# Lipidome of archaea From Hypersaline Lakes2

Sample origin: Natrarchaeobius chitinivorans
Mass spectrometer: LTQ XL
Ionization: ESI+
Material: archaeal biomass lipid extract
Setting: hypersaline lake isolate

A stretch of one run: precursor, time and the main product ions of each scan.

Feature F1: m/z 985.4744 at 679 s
s >30%: 555.4056,641.3035,727.4723,813.3669,899.5112,900.4787
m 10-30%: 469.4149,556.3422,642.4116,728.4872,814.3922,815.3389,901.4899
w <10%: 233.1631,291.2428,457.2867,502.9302,557.4279,561.0633,643.4835,648.1118,672.7101,729.5349,764.8342,793.0082,885.8127,965.8360,966.8758,967.9084,983.7305

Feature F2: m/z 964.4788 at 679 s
s >30%: 240.9607,326.9221,345.1094,412.9454,431.1503,498.8489,517.1781,584.9000,603.2449,671.0023,689.2490,757.1348,843.1014,947.2394
m 10-30%: 412.3346,413.9794,499.9956,518.2919,584.0510,586.0307,604.2870,670.2026,672.0948,690.3702,756.3283,758.1490,775.1851,861.2442,929.0270,948.2219
w <10%: 259.1867,327.9737,432.2292,842.4804,844.1181,862.3035

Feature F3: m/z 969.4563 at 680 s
s >30%: 539.3008,625.3601,711.4258,797.4643,883.4577,884.5350
m 10-30%: 367.2853,453.2430,540.3678,626.3618,673.9379,712.4208,798.5505,950.0796
w <10%: 281.2287,326.8972,329.2169,412.8515,413.9717,415.0055,432.1037,499.8558,501.0926,518.3344,586.1566,587.9819,606.0820,672.1165,673.1638,691.4653,759.0079,760.0198,778.4069,846.1912,951.3283,967.8904

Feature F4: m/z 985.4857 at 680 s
s >30%: 555.3185,641.3288,727.3475,813.4185,899.5403,900.4598
m 10-30%: 556.4049,642.4001,728.4962,814.4636,901.4153,983.3885
w <10%: 233.2520,291.1721,407.2286,415.6895,443.4373,469.2563,531.5788,557.3624,599.4398,643.4829,647.8612,657.6417,671.9909,714.7775,729.4949,815.4373,885.7342,949.5783,967.1042

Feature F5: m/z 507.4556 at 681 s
s >30%: 133.0963,177.1584,283.2603,313.2578
m 10-30%: 221.2798,284.2953,314.3416,357.3187,419.4274,463.4184
w <10%: 111.0977,113.0921,117.1044,127.1057,134.1801,161.2034,178.1040,225.1218,226.2459,239.3039,265.1888,401.1137,487.4307

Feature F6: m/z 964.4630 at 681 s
s >30%: 240.9765,326.9617,345.2142,412.8591,431.2271,498.9670,517.1910,585.0259,603.2086,671.0495,689.1555,757.0461,843.0157,861.2462,947.2903
m 10-30%: 259.2057,326.1792,412.1753,413.8905,498.0670,500.0522,518.3364,586.0876,604.2786,670.3691,672.2148,756.3525,758.1735,775.1723,844.0126,928.7132,929.3860,948.2344
w <10%: 328.0621,690.2050,862.3134

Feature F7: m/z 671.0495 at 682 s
s >30%: 326.9913,498.6939,584.9638
m 10-30%: 517.4246
w <10%: 258.7879,392.3535,497.3883,499.3468

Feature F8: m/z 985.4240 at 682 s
s >30%: 555.3441,641.2593,727.3748,813.3755,899.5394,900.4648
m 10-30%: 469.2947,642.4313,643.3400,728.3886,729.4266,814.3419,901.4352,983.5491
w <10%: 233.2388,291.2271,328.7189,407.0226,473.9834,503.1140,532.1776,543.6315,556.3909,557.4249,590.1764,653.2317,671.6738,672.6030,815.4349,886.8961,948.9734,949.7729,965.5882,966.5626,967.7505,968.7756

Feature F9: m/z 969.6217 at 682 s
s >30%: 539.3368,625.3458,711.4506,712.5635,797.4550,883.4427,884.5523
m 10-30%: 453.2385,540.2995,586.0279,586.9778,626.3426,672.5992,673.7726,798.5147,885.5014,950.3322,967.8411
w <10%: 326.9210,367.2610,413.0094,432.4008,433.2073,500.9181,519.2668,588.0295,605.2825,606.4493,671.7989,713.4630,759.5771,760.3026,845.4435,864.2944,949.5724,951.3152

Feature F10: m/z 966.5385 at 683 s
s >30%: 240.9711,326.9818,345.1492,412.9465,431.1339,498.8870,517.1776,584.9570,603.2744,671.1057,757.1494,843.0400,947.2129,948.2148
m 10-30%: 259.1101,327.9989,412.2645,413.9111,432.2003,498.0527,499.9284,518.1933,584.2813,586.0244,604.3685,670.2707,672.0540,689.2087,756.2917,758.2083,775.2311,844.0058,861.2148,928.9714
w <10%: 690.2750,930.0220

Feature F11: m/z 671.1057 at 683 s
s >30%: 327.0647,412.3731,499.1440,584.3234,585.1627
m 10-30%: 241.1219,325.0729,413.2350,498.2507
w <10%: 289.1128,517.4605

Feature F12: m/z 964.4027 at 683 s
s >30%: 240.9159,326.9525,345.2116,412.4788,413.1703,431.1197,498.8481,517.1181,585.0994,603.1794,671.0007,689.2043,757.0262,843.1700,947.1752
m 10-30%: 326.1571,500.0460,584.4716,586.1220,604.2277,670.2319,672.0622,758.0696,775.2709,842.4467,844.0497,861.2676,929.0691
w <10%: 259.2554,432.2534,518.1907,690.2510,756.2446,776.4169,862.2888,948.1226

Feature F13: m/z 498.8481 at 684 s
s >30%: 240.9463,326.9502,412.3043,412.9852
m 10-30%: 155.0268,277.2818
w <10%: 431.2581

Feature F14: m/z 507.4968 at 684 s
s >30%: 177.1868,283.2501,313.2503
m 10-30%: 265.1454,284.2125,357.3076,419.5101,463.4626
w <10%: 117.1353,127.1700,134.1786,141.1446,155.1480,161.1983,178.1371,195.1956,221.1971,225.2513,239.1451,266.0956,269.3373,270.3152,314.3577,358.4068,375.3668,400.8171,420.4195,464.5464,487.3655,488.4034

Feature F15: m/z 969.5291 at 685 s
s >30%: 539.4481,625.4036,711.3995,797.4536,883.4886,884.5932
m 10-30%: 453.3217,540.4952,587.3618,626.4733,627.4441,712.4024,760.2681,798.4671,885.5356,949.6957,950.3502,967.4768
w <10%: 367.1749,413.3549,498.9537,500.3411,501.1544,585.1586,586.3176,605.2189,671.2631,672.5067,673.2966,674.2106,689.7452,759.6111,799.4343,864.4379,933.3272,951.7648

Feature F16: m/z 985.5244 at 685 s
s >30%: 555.2344,641.3497,727.3972,813.3553,899.4666,900.5320
m 10-30%: 233.1772,556.3116,642.3753,643.4241,728.5476,729.5673,814.4755,815.4615,885.7700,901.5456,949.6296,967.1067,983.5547
w <10%: 291.1401,349.1212,443.4566,457.4650,465.2230,469.3171,502.9839,543.4641,557.3966,671.4829,672.5421,674.7667,763.7217,886.6364,908.2254,948.3086,965.7809

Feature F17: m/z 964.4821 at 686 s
s >30%: 240.9571,326.8821,345.2107,412.9036,431.1722,498.9700,517.1711,584.8941,603.2078,670.9968,689.2357,757.0387,842.6914,947.1948
m 10-30%: 412.0596,413.9238,432.1816,498.2562,500.0733,518.3123,586.0630,604.1982,670.3304,672.0332,756.3069,758.0072,775.3427,843.3403,861.2888,929.0750,948.3233
w <10%: 259.1214,327.9899,690.2327,844.0400,862.3707

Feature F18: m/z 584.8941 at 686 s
s >30%: 327.0925,412.4356,413.0492,498.9034
w <10%: 240.0840,240.9901,408.9248,431.2399,497.2817

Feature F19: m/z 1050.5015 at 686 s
s >30%: 240.8982,326.8840,345.2437,413.1346,431.2249,498.9421,517.1766,584.8853,603.1550,670.9510,689.2105,757.0773,842.8893,1033.0562
m 10-30%: 338.3862,384.2430,385.3432,412.2185,500.1006,586.0295,670.2512,672.0307,756.3522,758.1631,775.3255,843.8479,861.3668,928.5564,929.4224,947.2800,1013.6811,1014.5696,1015.5139,1031.5907
w <10%: 328.0013,690.3126

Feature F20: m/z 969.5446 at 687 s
s >30%: 539.3060,625.4007,711.3919,797.4471,883.4717,884.4349
m 10-30%: 453.3865,500.0592,540.3530,586.8136,626.4400,674.0649,712.5690,798.4018,933.4677,949.9888,967.9312
w <10%: 326.8763,328.0028,328.9521,413.9600,414.7425,501.1093,518.4277,519.4305,520.3228,584.8362,585.6791,587.8023,605.8162,671.1131,691.3032,759.2980,799.5138,846.0042,885.4478

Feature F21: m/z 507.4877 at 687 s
s >30%: 133.1583,177.2006,283.2712,313.2981,357.2438
m 10-30%: 284.3455,314.3196,419.4355
w <10%: 111.1026,127.1611,155.1895,178.1215,195.1750,225.2841,239.1404,265.2277,267.2545,311.3042,358.3504,420.3858,464.4562,487.3954,488.3899,489.5788

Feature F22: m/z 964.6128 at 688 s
s >30%: 240.9675,327.0306,345.1360,412.9016,431.1456,498.9882,517.1832,584.9757,603.2704,670.9385,689.2567,756.9728,843.1070,861.2148,947.3139
m 10-30%: 326.4000,328.0269,413.9143,498.2246,500.0672,518.2010,584.3366,586.0198,604.2596,672.0250,690.2678,758.1046,775.2631,862.3406,929.2680,948.3264
w <10%: 259.1150,411.8986,432.1458,844.1426,946.6600

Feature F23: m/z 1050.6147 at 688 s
s >30%: 240.9675,326.9368,345.1996,412.9376,431.1975,498.9181,517.2208,585.0197,603.2410,671.1127,689.2365,757.1646,843.0850
m 10-30%: 326.3347,412.2194,498.1578,499.9623,518.3500,583.8850,586.0912,604.3286,670.4929,672.0851,690.2905,756.4119,758.1137,775.1617,844.0590,861.2618,929.0012,947.2740,1013.5498,1014.7032,1015.5080,1033.3682
w <10%: 258.9901

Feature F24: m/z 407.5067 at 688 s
s >30%: 360.3739
m 10-30%: 361.4344

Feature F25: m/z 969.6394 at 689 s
s >30%: 539.3286,625.5026,711.4825,797.3971,883.4849
m 10-30%: 453.3629,499.7269,540.3958,588.0469,626.4719,673.2418,691.0283,712.4717,798.4191,846.1302,884.4919,949.8857,950.5410,967.6852
w <10%: 281.2925,326.9116,328.8975,367.2714,412.8068,498.6963,500.8599,584.5214,585.7278,605.2988,627.4503,674.2271,692.3351,885.5784,932.2405,933.6509,951.3781

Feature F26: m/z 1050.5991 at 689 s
s >30%: 240.9452,327.0020,412.7680,431.1628,498.8820,517.1940,584.9954,603.2620,671.0072,689.1617,757.2038,842.9448
m 10-30%: 326.3044,345.1767,500.0861,584.3112,586.0925,604.2076,672.1698,756.5995,758.1467,775.1820,928.7828,947.3377,1013.5335,1014.6055,1015.5262,1033.1929
w <10%: 259.1306,328.0128,413.9054,498.0260,518.3118,690.3336,844.0561,861.2530

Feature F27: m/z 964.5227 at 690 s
s >30%: 240.9487,326.9558,412.8569,431.1944,498.8848,517.2308,584.9237,603.2797,671.1548,689.1843,756.9561,842.9324,947.2630
m 10-30%: 259.1443,345.1469,499.9282,518.3403,586.0411,604.3630,670.4698,672.2190,758.2128,775.2344,776.3207,844.0992,861.1229,929.1469,948.3391
w <10%: 326.1790,328.0052,498.1777,583.9408,690.2914,862.2859,930.1050,962.3904

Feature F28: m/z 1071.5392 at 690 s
s >30%: 406.3613,555.2867,641.3226,727.3642,813.3848,899.5361,985.5377,986.5474,1068.8026,1069.6705
m 10-30%: 407.3896,642.3369,728.4505,814.4190,900.6291,987.5859,1051.4166
w <10%: 383.2547,408.4835,469.3273,556.3848,557.5651,643.5089,686.6927,729.4128,815.4500,948.5994,949.7441,964.4119,967.7017,1033.6877,1035.2338,1035.9337,1052.4698,1053.4298,1054.7366

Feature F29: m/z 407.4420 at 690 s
s >30%: 361.4367
w <10%: 175.1036,233.2304,349.3051,363.3049,377.9890,387.2679,388.3119,389.3709,391.3606,405.4495

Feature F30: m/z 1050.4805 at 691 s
s >30%: 241.0912,327.0297,412.8704,431.1287,498.8468,517.1998,585.0710,603.1934,671.1251,689.2935,757.0374,843.0140
m 10-30%: 326.2150,345.1631,412.2668,413.9902,498.1871,499.9464,518.2933,584.3323,586.0603,604.3766,670.1906,672.1970,690.3945,756.3738,758.1793,775.2266,776.2882,844.1791,861.1320,928.8426,947.2349,1013.5854,1014.9929,1033.2859

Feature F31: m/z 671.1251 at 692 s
s >30%: 412.6664,498.5366,585.0449
m 10-30%: 241.0727,326.2576,326.9050,499.2852
w <10%: 363.3137,443.4171,496.6786,582.1740,583.4705,584.3691

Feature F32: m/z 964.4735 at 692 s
s >30%: 240.8515,326.9529,345.2010,412.8969,431.2703,498.9883,517.1407,585.0186,603.2030,670.9732,689.1704,757.0339,947.2578
m 10-30%: 328.0270,500.1139,518.2234,584.2307,586.0067,604.3045,670.1847,672.0488,690.2228,756.3705,757.9792,775.2734,842.5796,843.2226,843.9871,861.3061,929.1643,948.3688
w <10%: 259.1089,411.8539,414.0507,498.0148,862.3953

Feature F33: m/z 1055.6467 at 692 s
s >30%: 539.3499,625.3715,711.3975,797.5390,883.5007,884.5714,969.4609,970.5412
m 10-30%: 311.3664,326.9255,327.9925,412.8126,414.9181,453.3270,498.8201,499.9043,500.9335,518.2562,540.3857,585.9196,587.0096,604.2615,605.3174,626.3288,671.9938,672.9699,674.0583,690.4687,712.2828,758.0394,759.2783,798.4769,885.4874,971.6511,1036.2034,1053.7290

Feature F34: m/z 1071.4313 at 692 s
s >30%: 406.4494,641.3592,727.3752,728.3923,813.4383,899.4698,900.4301,985.4367,986.4597,1068.7153,1069.6946
m 10-30%: 407.4912,555.3339,556.2431,642.3460,814.4205,815.6543,901.5700,987.4731,1051.2639
w <10%: 368.3207,469.2676,470.2103,502.9401,643.2848,685.5714,700.6290,725.3652,729.2773,815.0408,989.3428,1033.6204,1035.0199,1036.0537,1052.4341

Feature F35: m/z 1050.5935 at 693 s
s >30%: 240.9598,326.8394,345.1763,412.8273,431.1881,498.9811,517.2059,585.0604,603.1749,671.1011,689.1669,756.9701,1033.1749
m 10-30%: 259.2178,413.9061,498.1539,499.9642,584.0983,586.0501,604.3406,670.4656,672.1707,690.2665,757.9846,775.1868,842.6367,843.2369,844.1248,861.1671,929.1391,947.2724,1014.7083
w <10%: 411.8375,518.2108,776.2595,948.3342

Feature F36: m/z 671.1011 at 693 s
s >30%: 498.8032,584.5179,585.2905
m 10-30%: 327.0721,412.7255
w <10%: 155.2035,241.1964,413.3505,499.5332,517.2988,582.9528,603.2299

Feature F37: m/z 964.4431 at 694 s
s >30%: 326.9885,413.0360,431.1689,499.0063,517.1978,584.9045,603.1866,670.9704,689.2190,756.9734,947.1880
m 10-30%: 241.0447,259.1645,326.2420,327.9444,345.2656,412.2694,498.0638,500.1940,518.3265,585.9660,604.3351,672.1371,758.0690,775.2682,842.5052,843.2025,861.1558,929.3679,948.2407
w <10%: 432.2891,756.0220,776.3705,844.0463,945.9836,962.6917

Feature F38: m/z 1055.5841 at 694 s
s >30%: 1055.5708
m 10-30%: 625.3603,711.3404,797.4526,883.4912,969.6434
w <10%: 240.8702,327.0167,328.0017,413.0112,414.0773,431.2361,499.0908,500.0572,501.0660,518.2487,539.3603,585.0835,586.1498,587.1254,604.2405,605.3671,626.4464,672.1105,673.0508,691.1949,712.2745,757.9458,758.9929,798.4937,845.0396,884.4924,931.0347,949.3546,970.6243,1035.2150

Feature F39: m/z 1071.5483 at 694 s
s >30%: 406.4186,555.3167,641.2818,727.4380,728.4542,813.3945,814.4611,899.4685,900.4700,985.4937,986.5547,1068.7607,1069.7338
m 10-30%: 469.2935,556.3741,642.2748,729.4835,815.4888,901.5708,987.6732,1052.1261
w <10%: 643.2419,735.4899,1051.1414

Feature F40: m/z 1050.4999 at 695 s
s >30%: 241.0169,327.0374,345.1425,412.9452,431.1375,498.9376,517.1713,585.0164,603.1981,671.0286,689.2398,757.1368,843.0432
m 10-30%: 326.4047,328.0387,412.1244,413.9524,498.2146,499.9709,518.1486,584.3777,586.0690,604.2185,670.2013,671.9634,690.3300,756.4182,758.0602,775.2495,776.2958,844.2443,861.2123,929.2202,947.1584,1014.9896,1033.3735
